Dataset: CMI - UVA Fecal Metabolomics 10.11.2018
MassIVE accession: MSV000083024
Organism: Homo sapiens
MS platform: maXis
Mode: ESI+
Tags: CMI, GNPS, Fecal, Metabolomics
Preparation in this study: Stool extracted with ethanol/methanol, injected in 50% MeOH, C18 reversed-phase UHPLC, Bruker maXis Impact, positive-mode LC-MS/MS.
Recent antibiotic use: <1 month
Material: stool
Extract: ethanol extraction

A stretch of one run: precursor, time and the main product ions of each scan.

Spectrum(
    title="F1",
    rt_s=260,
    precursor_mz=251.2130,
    ms2={95.0842: 14, 98.9730: 17, 105.0329: 16, 120.0893: 14, 160.9914: 14, 165.0596: 19, 192.1762: 25, 193.1434: 20, 193.1758: 18, 251.2108: 100}
)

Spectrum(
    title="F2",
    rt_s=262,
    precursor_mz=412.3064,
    ms2={95.0842: 22, 97.0635: 17, 119.0851: 19, 121.1018: 24, 151.0435: 15, 189.7798: 16, 195.0701: 13, 336.9813: 16, 393.2705: 15, 412.3010: 100}
)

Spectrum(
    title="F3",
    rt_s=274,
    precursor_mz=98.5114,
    ms2={80.0536: 14, 86.5077: 12, 87.0042: 100, 96.0086: 16, 96.5331: 26, 98.5147: 20}
)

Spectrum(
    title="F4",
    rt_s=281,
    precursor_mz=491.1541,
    ms2={105.0330: 30, 149.0597: 26, 160.9910: 14, 179.0016: 12, 197.0125: 11, 215.0228: 6, 334.0969: 100, 335.0997: 9, 475.1100: 4}
)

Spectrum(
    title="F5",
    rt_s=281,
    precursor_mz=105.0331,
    ms2={77.0378: 32, 81.0326: 3, 95.0478: 14, 105.0334: 100}
)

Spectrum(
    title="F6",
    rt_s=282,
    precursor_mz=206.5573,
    ms2={77.0384: 20, 105.0328: 100, 106.0359: 6, 129.0604: 4, 160.9917: 20, 179.0028: 16, 180.0065: 4, 195.0469: 11, 197.0153: 8, 198.0104: 4}
)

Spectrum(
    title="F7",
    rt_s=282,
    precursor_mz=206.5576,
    ms2={77.0362: 11, 95.0483: 5, 105.0330: 100, 106.0407: 6, 160.9887: 9, 162.0014: 4, 179.0039: 15, 197.0150: 14, 198.0123: 5, 204.0586: 4}
)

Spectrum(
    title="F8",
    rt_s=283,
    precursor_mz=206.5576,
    ms2={77.0403: 5, 95.0481: 5, 105.0321: 100, 106.0367: 8, 160.9935: 7, 179.0043: 6, 195.0553: 6, 196.1217: 7, 197.0126: 13, 204.0549: 5}
)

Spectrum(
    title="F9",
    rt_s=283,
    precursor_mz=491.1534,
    ms2={105.0332: 15, 149.0590: 25, 160.9890: 6, 179.0041: 9, 197.0112: 8, 215.0234: 7, 285.0669: 3, 334.0963: 100, 335.0996: 8, 475.1020: 4}
)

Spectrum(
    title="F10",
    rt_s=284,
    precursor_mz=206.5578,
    ms2={105.0342: 100, 106.0458: 6, 163.0242: 6, 178.0422: 7, 179.0057: 7, 179.1084: 6, 182.9726: 7, 187.1057: 7, 189.0060: 6, 197.0127: 15}
)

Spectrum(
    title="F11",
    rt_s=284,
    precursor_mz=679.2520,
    ms2={160.9978: 7, 197.0081: 8, 337.1044: 53, 338.1060: 7, 339.1131: 6, 365.1378: 100, 366.1438: 20, 371.0731: 5, 397.1543: 5, 619.2106: 6}
)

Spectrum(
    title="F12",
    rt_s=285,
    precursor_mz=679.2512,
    ms2={149.0610: 8, 160.9879: 5, 172.1121: 7, 197.0030: 5, 337.1046: 44, 338.1112: 12, 365.1379: 100, 366.1398: 30, 367.1461: 5, 619.2275: 5}
)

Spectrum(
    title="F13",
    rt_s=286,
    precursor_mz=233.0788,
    ms2={84.9592: 10, 97.0633: 11, 121.0998: 13, 130.9986: 9, 167.0172: 16, 179.0018: 11, 179.0400: 11, 180.0046: 14, 181.1272: 9, 233.0805: 100}
)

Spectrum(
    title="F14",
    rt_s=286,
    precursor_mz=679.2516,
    ms2={149.0589: 6, 160.9908: 4, 337.1065: 40, 338.1099: 14, 365.1383: 100, 365.1898: 4, 366.1356: 22, 610.0413: 4, 619.2279: 5, 620.2415: 4}
)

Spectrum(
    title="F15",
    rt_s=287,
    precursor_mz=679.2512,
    ms2={85.0248: 5, 105.0338: 6, 149.0620: 7, 263.2365: 11, 267.0586: 9, 337.0641: 6, 337.1107: 37, 337.2736: 6, 365.1353: 100, 366.1421: 31}
)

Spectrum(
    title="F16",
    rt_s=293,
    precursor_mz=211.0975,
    ms2={77.0378: 21, 95.0875: 11, 105.0351: 64, 123.0813: 11, 148.0402: 11, 149.0596: 100, 151.0393: 15, 157.0891: 13, 168.9787: 12, 193.1649: 11}
)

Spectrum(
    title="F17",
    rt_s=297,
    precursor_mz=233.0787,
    ms2={101.0209: 33, 102.0279: 26, 105.0324: 10, 125.9348: 7, 143.9981: 8, 147.1170: 8, 149.0146: 11, 188.9546: 6, 194.9969: 6, 233.0799: 100}
)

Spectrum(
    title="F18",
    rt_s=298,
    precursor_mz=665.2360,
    ms2={144.0811: 5, 158.0840: 6, 179.1141: 4, 337.1070: 56, 338.1101: 8, 351.1206: 100, 351.2255: 6, 352.1231: 20, 353.1288: 7, 396.2486: 4}
)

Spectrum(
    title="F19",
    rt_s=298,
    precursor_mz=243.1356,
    ms2={84.9577: 15, 103.0564: 20, 139.0017: 19, 139.9864: 12, 162.9989: 15, 193.0497: 14, 207.0975: 13, 209.0688: 16, 209.1541: 12, 243.1390: 100}
)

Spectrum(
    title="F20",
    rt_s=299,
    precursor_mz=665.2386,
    ms2={133.0872: 5, 175.0110: 3, 337.1051: 66, 338.1122: 10, 339.1083: 4, 351.1221: 100, 352.1255: 16, 365.1356: 4, 535.3074: 3, 662.4058: 3}
)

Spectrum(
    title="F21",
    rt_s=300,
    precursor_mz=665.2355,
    ms2={124.0840: 4, 133.0968: 4, 197.0108: 4, 228.0574: 3, 337.1065: 71, 338.1082: 21, 351.1221: 100, 352.1195: 8, 353.1223: 4}
)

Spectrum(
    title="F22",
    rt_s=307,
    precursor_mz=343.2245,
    ms2={86.0927: 6, 95.0144: 14, 95.0863: 13, 105.0328: 40, 142.1074: 13, 163.0729: 40, 164.0771: 15, 166.9400: 8, 187.1430: 8, 343.2246: 100}
)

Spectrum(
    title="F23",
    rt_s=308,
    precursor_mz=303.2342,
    ms2={95.0872: 100, 105.0353: 30, 121.0999: 27, 133.1017: 21, 147.1176: 34, 161.1307: 25, 185.1474: 24, 189.1663: 27, 193.1237: 32, 256.2162: 24}
)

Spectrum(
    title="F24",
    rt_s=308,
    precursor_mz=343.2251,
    ms2={105.0337: 94, 118.0807: 20, 149.1348: 16, 163.0753: 76, 244.0778: 18, 244.1279: 16, 285.0700: 20, 295.1744: 25, 341.2180: 16, 343.2230: 100}
)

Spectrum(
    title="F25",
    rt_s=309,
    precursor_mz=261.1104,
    ms2={83.0858: 10, 99.0435: 8, 131.0027: 11, 137.1376: 10, 147.0298: 8, 156.1072: 7, 157.0826: 8, 167.0239: 8, 228.1004: 8, 261.1115: 100}
)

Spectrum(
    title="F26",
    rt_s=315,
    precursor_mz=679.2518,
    ms2={337.1065: 100, 338.1096: 20, 365.1367: 63, 366.1392: 15}
)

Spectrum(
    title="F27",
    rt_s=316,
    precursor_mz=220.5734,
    ms2={93.0699: 19, 98.9749: 18, 105.0339: 100, 130.9988: 18, 141.0888: 22, 141.9557: 17, 164.9808: 19, 165.9930: 20, 186.1053: 32, 205.0453: 22}
)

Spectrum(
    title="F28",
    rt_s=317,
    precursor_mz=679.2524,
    ms2={337.0463: 4, 337.1075: 100, 338.1059: 20, 365.1360: 88, 366.1401: 18}
)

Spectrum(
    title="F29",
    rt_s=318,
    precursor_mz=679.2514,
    ms2={149.0614: 8, 152.0126: 8, 337.1039: 100, 338.1104: 13, 343.2061: 5, 365.1372: 94, 366.1406: 18, 417.8624: 5, 676.3935: 5, 676.9062: 5}
)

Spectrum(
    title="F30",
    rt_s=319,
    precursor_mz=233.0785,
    ms2={84.9606: 10, 105.0387: 14, 122.0935: 11, 131.0851: 10, 132.9553: 11, 160.9913: 11, 191.1296: 15, 197.0115: 10, 212.1394: 15, 233.0765: 100}
)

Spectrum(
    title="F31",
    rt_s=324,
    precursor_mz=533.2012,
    ms2={105.0332: 19, 160.9912: 5, 163.0756: 25, 179.0010: 7, 301.1095: 22, 362.1289: 100, 363.1321: 10, 503.1382: 12, 504.1422: 5, 521.1490: 5}
)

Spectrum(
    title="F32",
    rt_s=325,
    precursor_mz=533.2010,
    ms2={105.0331: 74, 160.9912: 14, 163.0758: 46, 179.0021: 15, 197.0118: 18, 301.1118: 20, 362.1284: 100, 363.1325: 11, 399.1071: 8, 503.1396: 18}
)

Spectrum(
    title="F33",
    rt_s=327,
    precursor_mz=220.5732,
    ms2={77.0383: 24, 105.0334: 100, 150.9862: 10, 160.9926: 22, 163.0767: 21, 163.1086: 6, 179.0018: 17, 191.0169: 5, 197.0123: 21, 215.0246: 25}
)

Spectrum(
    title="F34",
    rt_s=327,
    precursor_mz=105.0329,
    ms2={77.0379: 18, 81.0317: 1, 83.0104: 1, 95.0477: 11, 105.0330: 100}
)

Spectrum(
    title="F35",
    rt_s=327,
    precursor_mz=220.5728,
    ms2={77.0381: 15, 105.0324: 100, 106.0353: 8, 132.9763: 8, 160.9929: 10, 163.0772: 13, 179.0003: 14, 197.0135: 32, 209.0670: 11, 215.0242: 34}
)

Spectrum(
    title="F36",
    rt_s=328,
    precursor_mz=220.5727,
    ms2={105.0331: 100, 106.0368: 16, 132.9733: 12, 160.9867: 13, 161.9962: 19, 163.0768: 33, 179.0004: 49, 197.0109: 34, 215.0250: 29, 218.0705: 15}
)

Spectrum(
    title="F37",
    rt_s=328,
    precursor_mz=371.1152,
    ms2={105.0330: 100, 106.0364: 6, 149.9892: 6, 163.0745: 85, 168.0873: 7, 182.2115: 8, 269.0504: 7, 281.2408: 8, 334.0064: 10, 341.0356: 8}
)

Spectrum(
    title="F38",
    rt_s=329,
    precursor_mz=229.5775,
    ms2={77.0402: 7, 105.0332: 100, 149.0584: 4, 160.9911: 13, 164.0705: 5, 178.9986: 18, 197.0122: 33, 209.0676: 24, 215.0223: 30, 218.0706: 28}
)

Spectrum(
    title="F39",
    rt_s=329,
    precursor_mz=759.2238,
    ms2={89.0596: 19, 133.0868: 17, 160.9937: 14, 163.0756: 31, 179.0010: 22, 221.1392: 15, 417.0785: 27, 435.0903: 100, 436.0929: 26, 437.0852: 47}
)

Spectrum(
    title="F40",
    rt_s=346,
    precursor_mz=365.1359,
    ms2={85.1006: 4, 89.0582: 11, 113.1356: 2, 133.0876: 3, 195.1223: 7, 241.1597: 2, 243.1039: 2, 340.7118: 2, 362.7433: 2, 365.1388: 100}
)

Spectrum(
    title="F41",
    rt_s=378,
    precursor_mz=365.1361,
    ms2={135.0802: 5, 164.8672: 5, 201.1469: 5, 222.9316: 6, 223.0775: 5, 243.1031: 9, 281.2153: 4, 296.1989: 4, 301.1270: 5, 365.1390: 100}
)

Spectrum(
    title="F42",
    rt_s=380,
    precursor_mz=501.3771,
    ms2={213.0634: 3, 287.0215: 3, 337.1045: 4, 379.2370: 3, 404.9377: 3, 415.1824: 6, 423.7611: 3, 433.1922: 4, 469.3542: 3, 501.3762: 100}
)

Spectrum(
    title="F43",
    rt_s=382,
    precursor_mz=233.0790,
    ms2={105.0332: 11, 116.9647: 12, 119.9564: 17, 149.0148: 8, 156.8891: 12, 161.0109: 12, 172.9975: 10, 191.0332: 14, 197.0123: 11, 233.0813: 100}
)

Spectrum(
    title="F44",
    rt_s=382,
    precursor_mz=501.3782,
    ms2={105.0706: 9, 109.0999: 3, 117.0907: 3, 234.9725: 4, 390.2145: 4, 429.7688: 4, 498.2657: 4, 499.2787: 4, 499.3587: 7, 501.3784: 100}
)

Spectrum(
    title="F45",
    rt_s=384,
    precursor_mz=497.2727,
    ms2={89.0571: 3, 133.0863: 2, 283.1765: 3, 303.1505: 3, 303.1870: 7, 321.2021: 2, 441.2178: 3, 442.2127: 3, 495.3765: 2, 497.2753: 100}
)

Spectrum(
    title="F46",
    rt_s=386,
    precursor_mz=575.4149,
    ms2={98.1049: 7, 127.1524: 8, 184.0974: 7, 221.1550: 7, 245.0655: 7, 261.1057: 7, 298.1156: 7, 337.1032: 21, 338.1112: 8, 575.4089: 100}
)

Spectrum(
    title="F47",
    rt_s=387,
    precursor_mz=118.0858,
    ms2={76.9308: 11, 85.9469: 2, 98.9629: 4, 104.9309: 3, 118.0859: 100}
)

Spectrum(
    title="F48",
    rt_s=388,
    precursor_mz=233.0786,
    ms2={94.0716: 9, 104.9835: 11, 120.9492: 13, 135.0117: 10, 176.0278: 9, 192.8460: 8, 208.9781: 10, 209.9597: 9, 224.0070: 13, 233.0808: 100}
)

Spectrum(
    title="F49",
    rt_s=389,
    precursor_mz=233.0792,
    ms2={100.9769: 9, 134.9988: 13, 149.1289: 6, 149.9461: 10, 175.0032: 10, 191.9476: 11, 193.0034: 10, 209.9595: 14, 229.9238: 12, 233.0782: 100}
)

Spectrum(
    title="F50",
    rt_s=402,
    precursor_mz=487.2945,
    ms2={263.0459: 43, 319.1042: 26, 375.1715: 100, 376.1891: 16, 401.2574: 18, 431.2340: 72, 432.2372: 19, 484.4029: 27, 485.3264: 25, 487.2993: 23}
)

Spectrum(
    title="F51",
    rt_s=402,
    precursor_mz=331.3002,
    ms2={105.0326: 89, 111.1183: 17, 141.0546: 17, 149.0594: 100, 165.0544: 15, 215.1456: 16, 226.0701: 15, 227.1962: 16, 272.9283: 18, 296.2859: 23}
)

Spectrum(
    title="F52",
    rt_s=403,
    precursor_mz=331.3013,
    ms2={78.9278: 10, 105.0443: 11, 113.0762: 10, 127.9938: 11, 149.0594: 100, 149.0968: 10, 220.8936: 10, 313.2760: 13, 329.2491: 15, 331.3004: 11}
)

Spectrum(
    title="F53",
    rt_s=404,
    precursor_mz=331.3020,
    ms2={85.0473: 15, 85.0987: 17, 95.0166: 18, 105.0348: 16, 111.1227: 17, 136.0451: 14, 149.0612: 100, 185.8906: 16, 302.1312: 18, 313.2899: 32}
)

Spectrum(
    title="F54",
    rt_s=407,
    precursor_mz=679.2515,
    ms2={133.0996: 12, 337.1066: 91, 337.1678: 12, 338.1083: 16, 365.1380: 100, 366.1417: 25, 451.2384: 11, 676.4725: 11, 677.4258: 11, 677.4778: 16}
)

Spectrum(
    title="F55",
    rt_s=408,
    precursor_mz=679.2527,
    ms2={157.8831: 10, 209.0821: 9, 235.1284: 11, 337.1038: 77, 338.1158: 13, 365.1360: 100, 366.1401: 15, 509.3062: 11, 572.9933: 9, 677.4549: 12}
)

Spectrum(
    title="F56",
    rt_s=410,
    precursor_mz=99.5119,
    ms2={79.9968: 12, 87.0047: 8, 88.0034: 53, 89.0051: 12, 89.9592: 9, 93.0521: 8, 97.0092: 100, 98.0108: 24}
)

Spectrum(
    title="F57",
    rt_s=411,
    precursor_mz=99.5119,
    ms2={76.9330: 4, 78.9979: 14, 82.0579: 5, 84.9939: 7, 86.9376: 8, 87.0052: 5, 88.0026: 18, 89.0011: 8, 97.0089: 100, 98.0079: 8}
)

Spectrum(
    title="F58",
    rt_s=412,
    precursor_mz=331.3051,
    ms2={77.0023: 14, 78.9838: 17, 105.0325: 22, 109.1032: 16, 123.1175: 14, 139.9865: 15, 149.0612: 100, 191.1295: 16, 213.1288: 15, 218.8760: 21}
)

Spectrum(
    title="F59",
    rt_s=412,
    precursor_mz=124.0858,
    ms2={83.0512: 9, 84.9395: 8, 116.9697: 12, 124.0865: 100}
)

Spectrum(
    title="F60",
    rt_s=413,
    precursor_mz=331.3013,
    ms2={79.0540: 21, 80.0424: 13, 105.0343: 29, 148.8380: 12, 149.0590: 100, 150.0679: 19, 195.9919: 12, 239.2658: 17, 295.2769: 12, 313.3055: 13}
)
